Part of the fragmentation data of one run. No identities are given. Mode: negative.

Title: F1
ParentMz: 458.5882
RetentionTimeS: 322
MZ: [182.823]
intensity: [100]

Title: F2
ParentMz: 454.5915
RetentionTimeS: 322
MZ: [162.841,160.843,376.666,172.843,193.080,452.671]
intensity: [100,65,23,19,17,17]

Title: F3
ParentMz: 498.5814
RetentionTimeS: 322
MZ: [126.905]
intensity: [100]

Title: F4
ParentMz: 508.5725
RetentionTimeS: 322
MZ: [112.988]
intensity: [100]

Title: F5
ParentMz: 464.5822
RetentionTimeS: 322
MZ: [126.906]
intensity: [100]

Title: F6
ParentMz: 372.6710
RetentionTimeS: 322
MZ: [160.843,162.841,158.845,177.869,250.755]
intensity: [100,35,30,5,4]

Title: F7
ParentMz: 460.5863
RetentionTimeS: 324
MZ: [126.905,182.822]
intensity: [100,37]

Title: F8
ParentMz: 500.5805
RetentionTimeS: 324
MZ: [112.985]
intensity: [100]

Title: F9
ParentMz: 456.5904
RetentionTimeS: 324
MZ: [162.842,180.828]
intensity: [100,40]

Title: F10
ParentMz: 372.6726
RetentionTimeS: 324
MZ: [160.843,162.841,158.846,238.754]
intensity: [100,38,21,3]

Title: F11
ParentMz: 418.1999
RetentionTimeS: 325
MZ: [418.205,163.089,126.904,201.117,158.845,310.125]
intensity: [100,82,71,68,57,48]

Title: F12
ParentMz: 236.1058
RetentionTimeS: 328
MZ: [193.117]
intensity: [100]

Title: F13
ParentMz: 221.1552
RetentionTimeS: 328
MZ: [221.155,220.146]
intensity: [100,61]

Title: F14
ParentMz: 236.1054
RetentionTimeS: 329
MZ: [192.115,219.087,177.093]
intensity: [100,89,78]

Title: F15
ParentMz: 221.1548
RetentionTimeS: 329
MZ: [221.147,221.152]
intensity: [100,88]

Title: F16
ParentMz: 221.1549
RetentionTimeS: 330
MZ: [221.153]
intensity: [100]

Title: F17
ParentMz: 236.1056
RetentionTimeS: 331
MZ: [192.118,177.091,216.976,219.085]
intensity: [100,67,65,56]

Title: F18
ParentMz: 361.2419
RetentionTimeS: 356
MZ: [297.243,199.133,183.141,247.139,298.251,297.226,183.133]
intensity: [100,61,24,19,17,14,12]

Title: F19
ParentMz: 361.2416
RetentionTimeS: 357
MZ: [297.242,199.132,171.102,298.244,247.139,183.140,279.232,145.069,184.143]
intensity: [100,47,27,19,18,18,11,9,8]

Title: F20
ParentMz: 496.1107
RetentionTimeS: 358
MZ: [126.904]
intensity: [100]

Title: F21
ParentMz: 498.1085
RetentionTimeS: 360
MZ: [126.906,161.939,320.111]
intensity: [100,26,26]

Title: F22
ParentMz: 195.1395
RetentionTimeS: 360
MZ: [155.106,195.140]
intensity: [100,88]

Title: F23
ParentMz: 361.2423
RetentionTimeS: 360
MZ: [297.242,183.139,199.133,171.102,247.138,145.069,173.099,298.249,219.108,189.132,233.114]
intensity: [100,32,29,27,25,21,15,9,8,8,7]

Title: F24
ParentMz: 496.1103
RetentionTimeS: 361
MZ: [126.904,185.081,413.045,496.110]
intensity: [100,50,36,35]

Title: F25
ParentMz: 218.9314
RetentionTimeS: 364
MZ: [126.905,174.842,218.928]
intensity: [100,44,22]

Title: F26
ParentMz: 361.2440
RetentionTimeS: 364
MZ: [297.244,173.101,155.108,171.102,219.108,298.247,281.244,199.135,156.116]
intensity: [100,30,28,25,20,12,10,7,7]

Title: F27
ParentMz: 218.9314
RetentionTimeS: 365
MZ: [126.905,174.841,218.931,116.929]
intensity: [100,27,13,7]

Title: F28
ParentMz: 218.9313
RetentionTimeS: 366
MZ: [126.905,218.933,174.841]
intensity: [100,19,17]

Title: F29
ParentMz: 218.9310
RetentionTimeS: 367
MZ: [126.905,174.841,218.935]
intensity: [100,15,8]

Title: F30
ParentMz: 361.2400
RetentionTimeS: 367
MZ: [297.243,155.107,219.106,298.246,171.103,173.102,279.235,361.244]
intensity: [100,75,61,30,24,14,10,10]

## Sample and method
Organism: Asparagopsis taxiformis
MS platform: Bruker timsTOF
Preparation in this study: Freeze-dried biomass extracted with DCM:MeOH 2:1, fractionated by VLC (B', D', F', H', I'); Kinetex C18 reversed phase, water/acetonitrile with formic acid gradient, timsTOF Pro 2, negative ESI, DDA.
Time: Fall
Material: gametophyte thalli
Sampling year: 2021
Sample: fractiontype: B'; month: 10
Title: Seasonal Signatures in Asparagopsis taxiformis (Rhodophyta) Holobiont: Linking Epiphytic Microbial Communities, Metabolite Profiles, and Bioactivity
